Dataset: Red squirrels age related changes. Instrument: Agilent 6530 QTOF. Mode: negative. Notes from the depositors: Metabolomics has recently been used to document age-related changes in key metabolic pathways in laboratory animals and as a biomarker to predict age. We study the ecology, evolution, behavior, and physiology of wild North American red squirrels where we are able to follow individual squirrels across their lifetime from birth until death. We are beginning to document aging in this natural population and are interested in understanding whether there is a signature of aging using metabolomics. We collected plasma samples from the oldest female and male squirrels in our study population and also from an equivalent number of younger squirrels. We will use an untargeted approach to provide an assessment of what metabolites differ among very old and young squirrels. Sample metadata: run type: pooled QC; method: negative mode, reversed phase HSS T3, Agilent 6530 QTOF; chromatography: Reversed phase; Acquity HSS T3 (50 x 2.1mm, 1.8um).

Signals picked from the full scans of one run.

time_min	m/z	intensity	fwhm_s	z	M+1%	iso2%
24.14	880.532	2.0e3	3	1	42	-
24.14	746.577	1.8e3	3	-	-	-
24.14	159.947	1.7e3	5	-	-	-
24.14	163.898	1.6e3	4	-	-	-
24.15	590.491	4.7e3	3	1	42	40
24.15	986.534	3.2e3	3	1	65	22
24.15	908.520	2.4e3	3	1	57	-
24.15	362.945	1.9e3	4	1	33	-
24.15	119.908	1.5e3	4	-	-	-
24.15	980.515	1.5e3	3	1	47	-
24.16	936.512	1.6e3	5	1	78	36
24.16	788.975	9.4e3	15	1	20	-
24.16	491.359	7.8e3	8	1	35	19
24.16	595.378	2.4e3	4	1	39	51
24.16	778.522	1.7e3	4	-	-	-
24.16	856.532	1.6e3	3	1	48	-
24.17	598.503	2.3e3	3	1	43	-
24.17	605.408	1.3e3	2	-	-	-
24.18	305.179	1.9e3	5	-	-	-
24.18	319.195	1.3e3	4	-	-	-
24.20	487.259	9.3e3	4	1	28	42
24.20	568.495	4.9e3	4	1	42	11
24.20	782.590	3.6e3	3	-	-	-
24.20	982.747	3.5e3	7	1	62	23
24.20	385.333	2.3e3	4	1	22	-
24.20	512.281	2.3e3	8	-	-	-
24.20	700.492	2.2e3	3	-	-	-
24.20	559.474	2.0e3	5	1	39	-
24.21	783.582	3.2e3	5	1	56	35
24.22	685.529	1.8e3	4	1	43	-
24.23	792.520	5.1e3	7	1	42	-
24.23	720.498	4.5e3	6	1	53	-
24.23	806.501	2.1e3	5	1	48	-
24.23	787.537	1.7e3	3	-	-	-
24.24	791.523	5.4e3	7	-	-	-
24.25	868.534	9.1e3	5	1	51	17
24.26	173.926	7.1e3	8	-	-	-
24.26	936.520	2.3e3	4	1	46	22
24.26	858.506	2.0e3	4	1	47	46
24.26	842.552	1.4e3	3	-	-	-
24.26	841.559	1.9e3	3	-	-	-
24.27	738.617	4.8e3	2	-	-	-
24.27	362.947	2.9e3	5	-	-	-
24.27	838.560	2.7e3	4	1	48	-
24.27	163.898	2.2e3	5	-	-	-
24.27	348.948	1.4e3	6	-	-	-
24.28	365.343	6.9e3	3	1	26	6
24.28	144.923	6.9e3	11	-	-	-
24.28	231.931	2.9e3	10	-	-	-
24.28	884.521	2.6e3	6	1	66	61
24.28	203.972	2.5e3	6	1	23	-
24.28	433.329	2.5e3	4	1	26	-
24.28	538.299	2.4e3	4	1	45	-
24.28	900.574	2.2e3	7	1	57	25
24.28	494.270	2.1e3	3	-	-	-
24.28	844.540	1.8e3	8	1	61	-
24.28	119.908	1.6e3	8	-	-	-
24.29	962.536	3.7e3	5	1	50	17
24.29	810.568	1.7e3	4	1	53	-
24.29	956.518	1.6e3	6	1	63	31
24.29	159.947	1.6e3	10	-	-	-
24.30	812.533	1.5e3	9	-	-	-
24.30	171.947	1.3e3	12	-	-	-
24.30	452.278	1.3e3	17	-	-	-
24.31	814.560	6.3e3	7	1	52	-
24.31	741.539	1.9e3	5	1	47	-
24.31	661.529	1.4e3	4	1	42	-
24.33	732.498	3.6e3	4	1	47	-
24.34	918.548	8.7e3	5	1	60	31
24.35	986.535	1.5e3	5	1	60	-
24.35	147.927	1.4e3	13	-	-	-
24.35	362.944	1.3e3	3	-	-	-
24.35	908.520	1.3e3	5	1	50	-
24.36	866.548	1.7e3	5	-	-	-
24.36	944.566	1.6e3	2	-	-	-
24.36	698.910	1.6e3	15	-	-	-
24.37	477.305	2.1e3	21	-	-	-
24.38	704.523	2.5e3	4	-	-	-
24.38	555.440	1.4e3	6	1	52	-
24.39	912.506	2.1e3	11	1	58	20
24.41	709.498	2.2e3	6	-	-	-
24.41	708.498	6.3e3	4	1	46	-
24.46	772.533	3.6e3	3	1	54	-
24.46	888.505	1.8e3	6	1	71	-
24.47	333.211	1.6e3	3	-	-	-
24.47	619.423	1.5e3	4	1	41	-
24.47	684.499	1.4e3	5	1	50	-
24.48	609.398	1.9e3	4	-	-	-
24.48	862.442	1.9e3	4	-	-	-
24.49	572.482	7.8e3	4	1	46	41
24.49	782.497	1.6e3	4	-	-	-
24.49	305.178	1.6e3	5	-	-	-
24.50	814.560	7.8e3	4	1	54	40
24.50	726.509	5.3e3	4	1	47	-
24.51	870.549	8.6e3	4	1	55	18
24.51	706.539	1.9e3	4	1	48	-
24.51	147.926	1.4e3	10	-	-	-
24.52	710.514	4.4e3	4	1	45	14
24.52	836.584	3.3e3	4	1	64	18
24.52	439.416	1.8e3	4	-	-	-
24.52	864.574	1.4e3	4	1	76	-
24.53	173.928	7.8e3	13	-	-	-
24.53	920.564	6.5e3	4	1	65	20
24.53	353.342	4.2e3	5	1	32	-
24.53	788.975	2.2e3	11	1	33	-
24.53	938.525	1.9e3	4	1	60	28
24.53	421.328	1.5e3	3	-	-	-
24.54	218.953	1.5e3	9	-	-	-
24.55	790.555	5.2e3	4	1	48	-
24.55	832.519	2.8e3	3	1	53	-
24.56	776.526	4.3e3	4	1	55	-
24.57	786.564	1.6e3	5	1	51	-
24.58	752.635	1.6e3	5	1	58	-
24.58	686.512	1.5e3	4	-	-	-
24.63	558.300	1.3e3	3	-	-	-
24.64	864.575	4.0e3	5	-	-	-
24.64	886.541	1.7e3	10	1	44	-
24.64	159.949	1.6e3	3	-	-	-
24.65	964.548	1.6e3	5	1	45	-
24.66	526.275	4.4e3	3	1	52	-
24.66	473.399	5.1e3	3	1	30	-
24.66	598.497	3.5e3	4	1	49	41
24.66	865.579	2.4e3	5	1	50	-
24.66	898.566	1.7e3	18	-	-	-
24.66	519.408	1.6e3	3	-	-	-
24.67	421.227	8.1e3	7	1	24	12
24.67	808.518	8.0e3	4	1	48	-
24.67	339.200	6.9e3	6	-	-	-
24.67	101.935	6.4e3	7	-	-	-
24.67	793.550	4.7e3	6	1	42	24
24.67	834.567	4.3e3	3	1	54	-
24.67	102.935	3.9e3	6	-	-	-
24.67	788.532	3.6e3	4	-	-	-
24.67	888.462	3.6e3	5	1	53	52
24.67	132.940	2.9e3	7	-	-	-
24.67	920.563	2.6e3	6	1	55	-
24.67	118.925	1.6e3	8	-	-	-
24.67	850.562	1.4e3	5	-	-	-
24.67	386.236	1.3e3	5	-	-	-
24.67	518.286	1.3e3	7	-	-	-
24.68	192.928	6.7e3	4	-	-	-
24.68	119.036	5.8e3	11	-	-	-
24.68	843.574	5.6e3	6	-	-	-
24.68	755.542	5.0e3	5	1	59	-
24.68	798.601	4.5e3	4	-	-	-
24.68	844.563	4.2e3	13	1	50	-
24.68	337.206	3.6e3	5	1	21	-
24.68	148.930	2.9e3	4	-	-	-
24.68	323.220	2.8e3	4	-	-	-
24.68	293.179	2.5e3	5	-	-	-
24.68	739.513	2.4e3	3	-	-	-
24.68	507.274	2.1e3	6	1	25	-
24.68	571.293	1.9e3	5	-	-	-
24.68	431.194	1.8e3	5	-	-	-
24.68	744.539	1.8e3	5	-	-	-
24.68	782.561	1.6e3	5	-	-	-
24.68	517.283	1.6e3	6	-	-	-
24.68	377.271	1.5e3	5	-	-	-
24.68	225.062	1.5e3	5	-	-	-
24.68	117.929	1.5e3	5	-	-	-
24.68	850.568	1.5e3	5	-	-	-
24.68	894.448	1.4e3	5	1	69	-
24.68	281.248	1.4e3	5	-	-	-
24.68	801.562	1.4e3	7	-	-	-
24.68	411.242	1.3e3	5	-	-	-
24.68	480.309	1.3e3	6	-	-	-
24.69	557.458	7.3e3	4	1	43	15
24.69	621.306	4.6e3	4	1	27	-
24.69	714.513	4.4e3	4	-	-	-
24.69	255.233	4.3e3	4	-	-	-
24.69	110.976	4.0e3	4	-	-	-
24.69	283.264	4.0e3	5	1	22	-
24.69	789.548	3.9e3	5	-	-	-
24.69	912.460	3.5e3	4	1	55	-
24.69	625.446	3.2e3	4	1	53	-
24.69	194.924	2.9e3	4	-	-	-
24.69	190.929	2.1e3	5	-	-	-
24.69	691.536	2.0e3	4	-	-	-
24.69	674.514	1.9e3	4	-	-	-
24.69	477.306	1.7e3	5	-	-	-
24.69	142.929	1.7e3	6	-	-	-
24.69	796.534	1.5e3	4	-	-	-
24.69	571.288	1.5e3	4	-	-	-
24.69	509.293	1.5e3	4	-	-	-
24.69	495.324	1.5e3	5	-	-	-
24.69	921.560	1.4e3	5	-	-	-
24.69	531.269	1.3e3	4	-	-	-
24.69	279.232	1.3e3	5	-	-	-
24.70	647.446	5.2e3	4	1	42	43
24.70	760.530	4.8e3	5	1	68	-
24.70	478.296	3.6e3	6	1	28	-
24.70	834.553	2.7e3	3	-	-	-
24.70	179.056	2.6e3	5	-	-	-
24.70	447.254	2.4e3	5	1	25	-
24.70	362.237	2.3e3	5	-	-	-
24.70	705.391	2.0e3	3	1	45	61
24.70	351.250	1.8e3	5	-	-	-
24.70	403.168	1.8e3	5	-	-	-
24.70	928.596	1.3e3	3	-	-	-
24.71	870.446	6.6e3	4	1	49	57
24.71	307.194	3.2e3	6	-	-	-
24.71	868.564	2.9e3	4	1	55	-
24.71	870.549	2.5e3	5	-	-	-
24.71	654.565	1.8e3	5	1	48	-
24.71	340.204	1.8e3	7	-	-	-
24.71	509.288	1.6e3	6	-	-	-
24.71	661.505	1.5e3	4	-	-	-
24.71	860.425	1.4e3	4	-	-	-
24.71	705.550	1.3e3	7	-	-	-
24.71	207.966	1.3e3	6	-	-	-
24.71	134.892	4.4e3	7	1	15	-
24.71	562.297	4.3e3	6	1	36	-
24.71	98.939	2.8e3	7	-	-	-
24.71	134.865	2.8e3	11	-	-	-
24.71	763.568	2.3e3	3	-	-	-
24.71	916.616	2.0e3	6	1	63	-
24.71	566.250	1.9e3	6	1	35	44
24.71	591.461	1.9e3	4	1	44	-
24.71	391.289	1.9e3	11	1	33	-
24.71	552.269	1.5e3	7	1	38	-
24.71	576.278	1.3e3	5	-	-	-
24.72	128.950	3.2e3	8	-	-	-
24.72	221.946	2.9e3	7	-	-	-
24.72	512.281	2.8e3	6	-	-	-
24.72	504.252	2.5e3	6	-	-	-
24.72	488.280	2.4e3	7	-	-	-
24.72	906.595	2.0e3	6	1	75	-
24.72	690.510	1.9e3	3	-	-	-
24.72	513.283	1.6e3	6	-	-	-
24.73	908.574	3.4e3	3	1	49	23
24.73	836.578	2.5e3	7	1	69	30
24.73	851.622	1.4e3	4	-	-	-
24.74	618.521	2.2e3	4	1	42	34
24.75	786.569	2.6e3	6	1	51	-
24.76	846.554	3.5e3	6	1	53	24
24.76	922.578	3.6e3	4	1	54	16
24.77	806.550	6.3e3	4	1	49	49
24.77	884.564	4.9e3	3	1	59	26
24.77	159.948	1.7e3	8	-	-	-
24.78	218.954	1.9e3	9	-	-	-
24.81	596.525	8.5e3	4	1	41	11
24.81	710.513	5.5e3	4	-	-	-
24.82	808.530	2.4e3	4	1	44	-
24.82	914.519	2.1e3	5	-	-	-
24.82	586.497	1.4e3	3	1	32	-
24.84	888.468	1.3e3	4	-	-	-
24.85	801.611	6.1e3	4	-	-	-
24.85	712.529	5.7e3	5	1	52	19
24.85	134.869	1.8e3	5	-	-	-
24.86	862.589	2.3e3	4	1	71	-
24.88	788.581	6.6e3	6	1	60	-
24.88	744.553	1.8e3	6	1	52	-
24.90	890.520	2.8e3	6	1	60	-
24.92	515.289	5.9e3	5	1	33	48
24.92	513.288	1.3e3	4	1	49	-
24.92	837.647	3.2e3	3	-	-	-
24.92	470.287	1.8e3	4	1	45	-
24.92	468.290	1.5e3	4	-	-	-
24.93	467.291	2.4e3	4	-	-	-
24.94	540.313	4.8e3	3	1	45	15
24.94	824.581	2.3e3	5	1	68	48
24.94	940.549	2.3e3	5	1	50	20
24.94	862.551	1.7e3	3	-	-	-
24.94	802.569	1.5e3	7	-	-	-
24.95	231.931	2.3e3	7	-	-	-
24.95	798.548	2.1e3	8	1	51	-
24.95	777.603	1.6e3	4	-	-	-
24.96	218.954	2.1e3	8	-	-	-
24.96	827.625	1.7e3	4	-	-	-
24.97	174.954	3.8e3	33	-	-	-
24.97	203.972	1.6e3	7	-	-	-
24.97	159.949	1.5e3	9	-	-	-
24.97	134.865	2.2e3	13	-	-	-
24.98	217.952	9.2e3	8	-	-	-
24.98	868.565	8.4e3	4	1	51	49
24.98	906.586	2.8e3	4	1	71	20
24.98	134.890	1.4e3	12	-	-	-
24.98	936.554	1.4e3	4	1	50	-
24.99	946.579	8.5e3	5	1	54	23
24.99	163.898	2.1e3	7	-	-	-
24.99	147.927	1.9e3	19	-	-	-
24.99	119.909	1.4e3	8	-	-	-
25.00	339.200	6.7e3	9	1	25	12
25.00	818.553	2.3e3	3	-	-	-
25.00	362.947	1.5e3	6	-	-	-
25.00	964.538	1.4e3	6	1	78	-
25.00	836.581	1.3e3	5	-	-	-
25.01	789.613	5.3e3	4	-	-	-
25.01	858.533	2.6e3	4	-	-	-
25.02	814.597	9.3e3	4	1	47	-
25.02	898.579	5.0e3	3	1	60	-
25.02	842.592	4.3e3	10	1	52	-
25.02	820.563	7.0e3	3	1	46	41
25.02	672.579	2.0e3	4	1	51	-
25.02	599.489	1.6e3	6	1	49	-
25.02	866.594	1.4e3	6	1	59	-
25.02	916.537	1.3e3	4	-	-	-
25.03	762.543	6.6e3	6	-	-	-
25.03	922.579	5.1e3	4	1	57	-
25.04	649.461	2.7e3	4	1	50	42
25.04	940.538	2.2e3	6	1	58	33
25.05	778.541	2.5e3	4	-	-	-
25.05	903.597	1.4e3	5	1	80	-
25.06	780.554	1.7e3	5	-	-	-
25.11	914.473	1.3e3	5	1	64	-
25.13	762.544	7.8e3	6	1	50	19
25.14	816.558	1.9e3	5	1	60	-
25.16	712.529	7.7e3	5	1	49	-
25.16	834.591	1.3e3	8	-	-	-
25.17	714.544	6.6e3	5	1	47	13
25.17	842.466	1.5e3	4	1	74	-
25.18	916.539	3.3e3	14	-	-	-
25.20	780.557	2.7e3	5	1	58	21
25.20	836.578	1.9e3	3	-	-	-
25.21	810.529	3.3e3	5	1	43	-
25.21	842.588	2.2e3	6	1	56	-
25.22	600.513	7.8e3	5	1	41	42
25.22	917.542	2.0e3	14	-	-	-
25.22	794.568	3.4e3	5	1	36	17
25.22	844.573	2.8e3	4	1	62	-
25.22	642.568	1.8e3	9	1	49	-
25.22	415.226	1.5e3	52	1	25	-
25.22	826.592	1.4e3	5	1	55	-
25.23	764.574	2.6e3	6	1	52	-
25.23	922.577	2.0e3	12	1	56	-
25.23	870.585	2.0e3	8	1	55	-
25.23	102.936	1.8e3	6	-	-	-
25.23	670.564	1.3e3	4	1	58	-
25.24	966.564	2.7e3	10	1	61	-
25.24	948.591	2.1e3	5	1	58	-
25.24	883.619	1.9e3	6	-	-	-
25.24	85.947	1.6e3	18	-	-	-
25.25	792.553	7.2e3	5	1	57	-
25.25	888.556	2.1e3	10	1	60	-
25.25	756.553	1.8e3	6	1	42	21
25.25	134.865	1.6e3	5	-	-	-
25.26	810.550	1.9e3	5	-	-	-
25.27	788.579	1.6e3	7	1	48	36
25.27	812.579	1.5e3	5	1	47	-
25.27	769.556	3.4e3	5	-	-	-
25.27	159.948	2.4e3	8	-	-	-
25.27	794.556	1.7e3	3	-	-	-
25.27	132.869	1.6e3	46	-	-	-
25.27	914.558	1.3e3	3	-	-	-
25.27	103.937	1.3e3	9	-	-	-
25.28	700.529	5.3e3	5	1	47	15
25.28	808.563	2.9e3	6	1	50	-
25.28	802.588	2.7e3	6	1	57	-
25.29	730.541	2.2e3	5	1	48	-
25.29	771.571	1.3e3	5	-	-	-
25.29	849.587	1.3e3	5	1	66	-
25.30	714.545	3.5e3	5	-	-	-
25.30	886.579	3.4e3	6	1	60	-
25.30	859.620	2.7e3	7	-	-	-
25.30	926.598	1.8e3	5	-	-	-
25.30	348.952	1.3e3	7	-	-	-
25.31	828.578	1.4e3	12	1	54	-
25.31	171.945	1.4e3	27	-	-	-
25.32	509.289	2.1e3	17	-	-	-
25.32	180.972	1.6e3	15	-	-	-
25.32	231.931	3.4e3	16	-	-	-
25.33	864.612	3.1e3	5	1	46	19
25.33	362.946	2.8e3	9	1	35	19
25.33	882.593	2.4e3	5	1	51	23
25.33	165.894	2.3e3	8	-	-	-
25.34	163.897	6.6e3	7	-	-	-
25.34	862.593	4.1e3	3	-	-	-
25.34	804.575	2.8e3	6	-	-	-
25.34	164.921	1.5e3	8	-	-	-
25.35	119.908	4.4e3	10	-	-	-
25.35	698.594	2.3e3	6	-	-	-
25.36	936.593	2.0e3	5	1	60	33
25.36	806.586	1.4e3	6	-	-	-
25.36	826.475	1.4e3	3	1	60	-
25.37	794.536	4.9e3	4	1	55	-
25.37	840.610	3.1e3	12	1	66	-
25.37	688.564	1.6e3	5	1	51	41
25.37	874.478	1.3e3	5	-	-	-
25.37	842.537	4.0e3	3	1	61	-
25.37	926.583	1.9e3	2	1	52	-
25.37	699.597	1.3e3	6	-	-	-
25.38	992.579	2.2e3	18	1	60	36
25.38	892.607	1.6e3	5	1	57	28
25.38	381.376	1.4e3	5	1	33	-
25.39	916.556	1.4e3	17	-	-	-
25.39	915.573	1.3e3	19	-	-	-
25.40	780.563	3.2e3	5	1	50	-
25.41	675.476	3.4e3	5	1	43	39
25.41	715.575	3.0e3	4	1	42	-
25.41	147.927	2.5e3	12	-	-	-
25.41	159.947	2.4e3	53	-	-	-
25.41	102.942	2.0e3	31	-	-	-
25.41	806.607	1.3e3	4	-	-	-
25.42	685.505	4.9e3	4	1	41	15
25.42	871.609	3.6e3	5	-	-	-
25.42	716.577	1.6e3	5	-	-	-
25.43	702.545	4.3e3	5	1	48	12
25.43	115.956	1.9e3	12	-	-	-
25.44	849.580	2.2e3	11	-	-	-
25.44	762.543	1.7e3	4	1	57	-
